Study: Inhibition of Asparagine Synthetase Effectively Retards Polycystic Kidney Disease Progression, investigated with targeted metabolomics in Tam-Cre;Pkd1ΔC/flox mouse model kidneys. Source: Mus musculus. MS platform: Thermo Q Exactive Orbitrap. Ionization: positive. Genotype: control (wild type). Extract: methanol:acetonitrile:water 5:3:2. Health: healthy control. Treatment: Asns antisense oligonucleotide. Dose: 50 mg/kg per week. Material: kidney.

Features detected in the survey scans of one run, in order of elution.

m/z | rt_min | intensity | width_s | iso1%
269.150 | 1.76 | 8.9e4 | 4 | -
184.097 | 1.76 | 8.6e4 | 1 | -
261.144 | 1.77 | 2.1e6 | 1 | 10
178.134 | 1.77 | 1.6e6 | 1 | -
231.170 | 1.77 | 1.1e6 | 1 | 15
197.081 | 1.77 | 2.4e5 | 1 | -
245.150 | 1.77 | 2.3e5 | 1 | -
294.861 | 1.77 | 1.6e5 | 2 | -
203.091 | 1.77 | 9.0e4 | 1 | -
99.513 | 1.77 | 2.0e6 | 2 | -
174.149 | 1.77 | 6.9e5 | 1 | -
328.233 | 1.77 | 5.6e5 | 1 | -
274.111 | 1.77 | 3.3e5 | 1 | -
390.139 | 1.77 | 3.1e5 | 1 | -
179.070 | 1.77 | 3.1e5 | 1 | -
281.113 | 1.77 | 2.6e5 | 1 | -
251.139 | 1.77 | 2.1e5 | 1 | -
313.176 | 1.77 | 1.9e5 | 1 | -
242.011 | 1.77 | 1.6e5 | 1 | -
326.087 | 1.77 | 1.4e5 | 1 | -
229.118 | 1.77 | 1.3e5 | 1 | -
504.107 | 1.77 | 9.3e4 | 1 | -
175.126 | 1.78 | 1.8e6 | 1 | -
295.129 | 1.78 | 9.0e5 | 1 | -
319.139 | 1.78 | 7.9e5 | 1 | -
357.968 | 1.78 | 7.1e5 | 1 | -
314.181 | 1.78 | 5.8e5 | 1 | -
398.994 | 1.78 | 2.5e5 | 1 | -
236.095 | 1.78 | 2.0e5 | 1 | -
278.069 | 1.78 | 2.0e5 | 1 | -
169.051 | 1.78 | 1.9e5 | 1 | -
358.197 | 1.78 | 1.8e5 | 1 | -
232.083 | 1.78 | 1.8e5 | 1 | -
287.160 | 1.78 | 8.7e4 | 2 | -
327.201 | 1.78 | 2.2e6 | 1 | 17
190.107 | 1.78 | 2.0e6 | 1 | -
349.183 | 1.78 | 1.7e6 | 1 | 16
172.097 | 1.78 | 6.6e5 | 1 | -
265.155 | 1.78 | 6.5e5 | 1 | -
244.154 | 1.78 | 3.8e5 | 1 | -
223.105 | 1.78 | 3.0e5 | 1 | -
149.956 | 1.78 | 2.9e5 | 12 | -
251.048 | 1.78 | 2.6e5 | 1 | -
372.259 | 1.78 | 2.5e5 | 1 | -
99.081 | 1.78 | 2.5e5 | 2 | -
212.089 | 1.78 | 2.3e5 | 1 | -
439.101 | 1.78 | 1.6e5 | 3 | -
180.102 | 1.78 | 1.5e5 | 1 | -
143.030 | 1.78 | 1.1e5 | 2 | -
290.032 | 1.78 | 1.1e5 | 2 | -
253.117 | 1.78 | 1.0e5 | 2 | -
152.071 | 1.78 | 1.0e5 | 2 | -
353.047 | 1.78 | 9.9e4 | 1 | -
310.093 | 1.78 | 9.6e4 | 1 | -
141.091 | 1.78 | 9.0e4 | 4 | -
204.087 | 1.79 | 1.6e6 | 1 | 10
195.076 | 1.79 | 8.1e5 | 1 | -
239.139 | 1.79 | 7.3e5 | 1 | -
358.207 | 1.79 | 6.0e5 | 1 | -
263.139 | 1.79 | 5.3e5 | 2 | -
467.164 | 1.79 | 4.2e5 | 1 | -
481.179 | 1.79 | 2.7e5 | 1 | -
363.162 | 1.79 | 2.1e5 | 1 | -
262.165 | 1.79 | 2.0e5 | 2 | -
348.070 | 1.79 | 2.0e5 | 3 | -
151.039 | 1.79 | 1.9e5 | 1 | -
120.045 | 1.79 | 1.8e5 | 1 | -
327.957 | 1.79 | 1.7e5 | 1 | -
135.102 | 1.79 | 1.7e5 | 2 | -
104.071 | 1.79 | 1.6e5 | 2 | -
428.249 | 1.79 | 1.4e5 | 1 | -
157.084 | 1.79 | 1.3e5 | 2 | -
250.074 | 1.79 | 1.2e5 | 1 | -
129.055 | 1.79 | 1.0e5 | 2 | -
246.170 | 1.79 | 2.1e6 | 1 | 11
371.227 | 1.79 | 1.4e6 | 1 | 17
245.186 | 1.79 | 1.4e6 | 1 | 14
393.209 | 1.79 | 1.2e6 | 1 | -
377.146 | 1.79 | 6.2e5 | 1 | -
217.097 | 1.79 | 5.4e5 | 1 | -
158.045 | 1.79 | 4.5e5 | 1 | -
227.128 | 1.79 | 4.2e5 | 1 | -
334.140 | 1.79 | 3.2e5 | 1 | -
411.163 | 1.79 | 3.1e5 | 1 | -
230.102 | 1.79 | 3.0e5 | 2 | -
150.020 | 1.79 | 2.9e5 | 1 | -
144.084 | 1.79 | 2.7e5 | 1 | -
262.111 | 1.79 | 2.5e5 | 1 | -
167.107 | 1.79 | 2.4e5 | 4 | -
406.207 | 1.79 | 2.4e5 | 1 | -
387.163 | 1.79 | 2.2e5 | 1 | -
472.275 | 1.79 | 2.0e5 | 1 | -
216.088 | 1.79 | 2.0e5 | 1 | -
420.545 | 1.79 | 1.5e5 | 3 | -
182.081 | 1.79 | 1.5e5 | 1 | -
213.077 | 1.79 | 1.5e5 | 2 | -
409.183 | 1.79 | 1.3e5 | 1 | -
415.254 | 1.80 | 9.6e5 | 1 | -
437.236 | 1.80 | 9.4e5 | 1 | -
410.105 | 1.80 | 8.1e5 | 1 | -
